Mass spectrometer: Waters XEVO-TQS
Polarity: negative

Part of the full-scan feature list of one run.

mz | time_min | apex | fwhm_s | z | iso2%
325.601 | 3.43 | 4.1e6 | 87 | - | -
477.827 | 3.43 | 4.1e6 | 79 | - | -
449.661 | 3.43 | 4.0e6 | 95 | - | -
283.798 | 3.43 | 3.8e6 | 95 | - | -
256.270 | 3.43 | 3.7e6 | 47 | - | -
129.829 | 3.43 | 3.4e6 | 37 | - | -
165.426 | 3.43 | 3.1e6 | 13 | - | -
135.015 | 3.43 | 3.1e6 | 13 | - | -
311.518 | 3.43 | 3.1e6 | 45 | - | -
451.006 | 3.43 | 2.7e6 | 26 | - | -
312.030 | 3.43 | 2.5e6 | 37 | - | -
478.723 | 3.43 | 2.1e6 | 34 | - | -
326.177 | 3.43 | 2.1e6 | 37 | - | -
297.370 | 3.43 | 2.0e6 | 29 | - | -
451.454 | 3.43 | 2.0e6 | 26 | - | -
164.529 | 3.47 | 1.3e7 | 16 | - | -
255.502 | 3.47 | 1.1e7 | 40 | - | -
165.298 | 3.47 | 9.9e6 | 16 | - | -
254.670 | 3.47 | 9.6e6 | 42 | - | -
120.994 | 3.47 | 8.7e6 | 16 | - | -
121.058 | 3.47 | 8.7e6 | 11 | - | -
120.930 | 3.47 | 8.5e6 | 16 | - | -
121.186 | 3.47 | 8.2e6 | 16 | - | -
121.250 | 3.47 | 7.7e6 | 16 | - | -
121.122 | 3.47 | 7.7e6 | 16 | - | -
120.866 | 3.47 | 7.7e6 | 18 | - | -
164.465 | 3.47 | 7.3e6 | 18 | - | -
120.802 | 3.47 | 7.0e6 | 13 | - | -
165.362 | 3.47 | 6.9e6 | 13 | - | -
254.606 | 3.47 | 6.7e6 | 55 | - | -
449.725 | 3.47 | 6.3e6 | 29 | - | -
121.314 | 3.47 | 6.3e6 | 11 | - | -
120.738 | 3.47 | 6.2e6 | 16 | - | -
339.365 | 3.47 | 5.3e6 | 32 | - | -
120.674 | 3.47 | 5.2e6 | 16 | - | -
283.926 | 3.47 | 4.9e6 | 40 | - | -
255.950 | 3.47 | 4.4e6 | 40 | - | -
283.990 | 3.47 | 4.4e6 | 34 | - | -
120.610 | 3.47 | 4.4e6 | 16 | - | -
310.493 | 3.47 | 4.3e6 | 76 | - | -
255.758 | 3.47 | 3.6e6 | 32 | - | -
120.546 | 3.47 | 3.5e6 | 16 | - | -
130.149 | 3.47 | 3.3e6 | 45 | - | -
164.401 | 3.47 | 3.1e6 | 11 | - | -
165.938 | 3.47 | 2.7e6 | 16 | - | -
134.759 | 3.47 | 2.5e6 | 21 | - | -
314.398 | 3.47 | 2.4e6 | 29 | - | -
450.814 | 3.47 | 2.4e6 | 71 | - | -
150.509 | 3.47 | 1.8e6 | 26 | - | -
227.142 | 3.47 | 1.3e6 | 18 | - | -
116.704 | 3.51 | 1.3e7 | 126 | - | -
310.685 | 3.51 | 1.2e7 | 24 | - | -
283.542 | 3.51 | 1.0e7 | 97 | - | -
282.646 | 3.51 | 9.3e6 | 97 | - | -
450.430 | 3.51 | 8.0e6 | 34 | - | -
310.557 | 3.51 | 7.3e6 | 24 | - | -
338.789 | 3.51 | 6.5e6 | 16 | - | -
338.981 | 3.51 | 6.0e6 | 45 | - | -
283.670 | 3.51 | 5.3e6 | 37 | - | -
284.118 | 3.51 | 4.5e6 | 42 | - | -
130.021 | 3.51 | 4.4e6 | 40 | - | -
130.213 | 3.51 | 3.9e6 | 37 | - | -
297.242 | 3.51 | 3.8e6 | 63 | - | -
284.374 | 3.51 | 3.7e6 | 50 | - | -
254.542 | 3.51 | 3.2e6 | 11 | - | -
338.533 | 3.51 | 3.0e6 | 45 | - | -
146.603 | 3.51 | 2.6e6 | 34 | - | -
256.398 | 3.51 | 2.6e6 | 42 | - | -
325.793 | 3.51 | 2.5e6 | 24 | - | -
450.878 | 3.51 | 2.2e6 | 29 | - | -
311.966 | 3.51 | 1.9e6 | 21 | - | -
450.173 | 3.56 | 6.9e6 | 47 | - | -
478.275 | 3.56 | 5.5e6 | 37 | - | -
478.147 | 3.56 | 5.1e6 | 55 | - | -
283.734 | 3.56 | 4.3e6 | 84 | - | -
283.862 | 3.56 | 4.2e6 | 105 | - | -
256.078 | 3.56 | 3.9e6 | 100 | - | -
338.597 | 3.56 | 3.6e6 | 87 | - | -
297.306 | 3.56 | 3.2e6 | 53 | - | -
451.262 | 3.56 | 3.2e6 | 24 | - | -
451.326 | 3.56 | 3.0e6 | 50 | - | -
449.597 | 3.56 | 2.2e6 | 21 | - | -
313.118 | 3.56 | 2.1e6 | 16 | - | -
326.433 | 3.56 | 1.5e6 | 16 | - | -
178.806 | 3.60 | 9.8e6 | 82 | - | -
284.310 | 3.60 | 5.2e6 | 45 | - | -
478.211 | 3.60 | 5.0e6 | 50 | - | -
62.027 | 3.60 | 4.8e6 | 74 | - | -
61.899 | 3.60 | 3.9e6 | 45 | - | -
478.339 | 3.65 | 5.6e6 | 45 | - | -
61.835 | 3.65 | 4.3e6 | 16 | - | -
61.707 | 3.65 | 3.8e6 | 61 | - | -
311.582 | 3.65 | 3.4e6 | 29 | - | -
311.902 | 3.65 | 3.0e6 | 32 | - | -
147.179 | 3.65 | 2.4e6 | 37 | - | -
281.109 | 3.65 | 2.4e6 | 24 | - | -
479.171 | 3.65 | 1.9e6 | 29 | - | -
311.646 | 3.65 | 1.8e6 | 29 | - | -
325.409 | 3.69 | 8.2e6 | 45 | - | -
178.678 | 3.69 | 6.5e6 | 103 | - | -
326.049 | 3.69 | 3.4e6 | 32 | - | -
181.047 | 3.69 | 2.8e6 | 16 | - | -
283.606 | 3.73 | 8.0e6 | 55 | - | -
61.963 | 3.73 | 5.2e6 | 58 | - | -
61.771 | 3.73 | 3.9e6 | 45 | - | -
180.855 | 3.73 | 2.6e6 | 16 | - | -
325.985 | 3.73 | 2.4e6 | 53 | - | -
180.791 | 3.73 | 2.0e6 | 16 | - | -
301.275 | 3.73 | 1.7e6 | 21 | - | -
181.303 | 3.73 | 1.6e6 | 11 | - | -
146.859 | 3.78 | 2.4e6 | 34 | - | -
314.142 | 3.78 | 2.2e6 | 24 | - | -
314.847 | 3.78 | 2.2e6 | 16 | - | -
364.907 | 3.78 | 1.8e6 | 26 | - | -
337.188 | 3.82 | 1.7e6 | 26 | - | -
256.462 | 3.87 | 3.5e6 | 40 | - | -
211.201 | 3.87 | 3.4e6 | 47 | - | -
141.417 | 3.87 | 3.4e6 | 34 | - | -
365.291 | 3.87 | 2.1e6 | 26 | - | -
303.964 | 3.91 | 3.4e6 | 18 | - | -
200.894 | 3.91 | 3.0e6 | 37 | - | -
305.116 | 3.91 | 2.6e6 | 16 | - | -
127.652 | 3.91 | 1.4e6 | 16 | - | -
124.195 | 3.95 | 6.1e6 | 58 | - | -
305.244 | 3.95 | 5.0e6 | 11 | - | -
305.692 | 3.95 | 4.4e6 | 13 | - | -
295.001 | 3.95 | 4.2e6 | 11 | - | -
303.323 | 3.95 | 4.1e6 | 18 | - | -
211.009 | 3.95 | 4.0e6 | 42 | - | -
305.564 | 3.95 | 3.7e6 | 18 | - | -
301.851 | 3.95 | 3.6e6 | 16 | - | -
294.937 | 3.95 | 3.6e6 | 13 | - | -
146.923 | 3.95 | 3.5e6 | 79 | - | -
305.500 | 3.95 | 3.4e6 | 18 | - | -
301.531 | 3.95 | 3.3e6 | 11 | - | -
305.308 | 3.95 | 3.0e6 | 18 | - | -
304.028 | 3.95 | 2.8e6 | 18 | - | -
304.732 | 3.95 | 2.7e6 | 13 | - | -
304.988 | 3.95 | 2.5e6 | 26 | - | -
305.820 | 3.95 | 2.2e6 | 26 | - | -
146.987 | 3.95 | 2.1e6 | 40 | - | -
293.081 | 3.95 | 2.0e6 | 16 | - | -
127.588 | 3.95 | 1.6e6 | 21 | - | -
123.299 | 3.95 | 1.3e6 | 13 | - | -
116.833 | 4.00 | 1.4e7 | 126 | - | -
117.153 | 4.00 | 1.2e7 | 126 | - | -
125.540 | 4.00 | 7.8e6 | 42 | - | -
207.552 | 4.00 | 6.1e6 | 45 | - | -
208.000 | 4.00 | 5.3e6 | 47 | - | -
210.625 | 4.00 | 4.0e6 | 40 | - | -
303.259 | 4.00 | 3.9e6 | 11 | - | -
303.900 | 4.00 | 3.5e6 | 16 | - | -
210.945 | 4.00 | 3.4e6 | 42 | - | -
301.467 | 4.00 | 3.3e6 | 13 | - | -
305.436 | 4.00 | 3.2e6 | 13 | - | -
305.628 | 4.00 | 3.1e6 | 18 | - | -
303.195 | 4.00 | 3.0e6 | 16 | - | -
213.249 | 4.00 | 3.0e6 | 50 | - | -
305.884 | 4.00 | 2.8e6 | 16 | - | -
218.691 | 4.00 | 2.6e6 | 21 | - | -
216.194 | 4.00 | 2.3e6 | 18 | - | -
304.668 | 4.00 | 2.0e6 | 24 | - | -
213.121 | 4.04 | 1.1e7 | 40 | - | -
214.274 | 4.04 | 8.3e6 | 45 | - | -
211.073 | 4.04 | 4.3e6 | 42 | - | -
210.817 | 4.04 | 4.1e6 | 40 | - | -
200.765 | 4.04 | 3.8e6 | 24 | - | -
201.150 | 4.04 | 3.1e6 | 34 | - | -
210.561 | 4.04 | 2.8e6 | 26 | - | -
304.860 | 4.04 | 2.7e6 | 21 | - | -
299.034 | 4.04 | 2.5e6 | 37 | - | -
116.128 | 4.04 | 2.3e6 | 34 | - | -
211.393 | 4.04 | 2.3e6 | 21 | - | -
450.750 | 4.08 | 1.3e7 | 13 | - | -
450.686 | 4.08 | 1.3e7 | 11 | - | -
450.622 | 4.08 | 1.2e7 | 13 | - | -
450.494 | 4.08 | 1.1e7 | 11 | - | -
450.366 | 4.08 | 1.1e7 | 11 | - | -
450.302 | 4.08 | 1.0e7 | 11 | - | -
450.430 | 4.08 | 1.0e7 | 11 | - | -
450.942 | 4.08 | 1.0e7 | 18 | - | -
336.932 | 4.08 | 6.2e6 | 11 | - | -
337.060 | 4.08 | 4.3e6 | 18 | - | -
337.188 | 4.08 | 3.6e6 | 13 | - | -
256.526 | 4.08 | 2.9e6 | 13 | - | -
140.393 | 4.08 | 2.6e6 | 45 | - | -
380.847 | 4.08 | 2.3e6 | 16 | - | -
200.829 | 4.08 | 2.2e6 | 32 | - | -
141.289 | 4.13 | 1.2e7 | 34 | - | -
117.281 | 4.13 | 5.3e6 | 45 | - | -
200.958 | 4.13 | 2.8e6 | 37 | - | -
200.701 | 4.13 | 2.6e6 | 26 | - | -
338.533 | 4.13 | 2.2e6 | 32 | - | -
217.283 | 4.17 | 1.2e7 | 40 | - | -
207.872 | 4.17 | 5.8e6 | 42 | - | -
299.098 | 4.17 | 2.9e6 | 37 | - | -
201.214 | 4.17 | 2.9e6 | 26 | - | -
115.936 | 4.17 | 2.9e6 | 26 | - | -
200.637 | 4.17 | 2.7e6 | 40 | - | -
116.320 | 4.17 | 2.5e6 | 97 | - | -
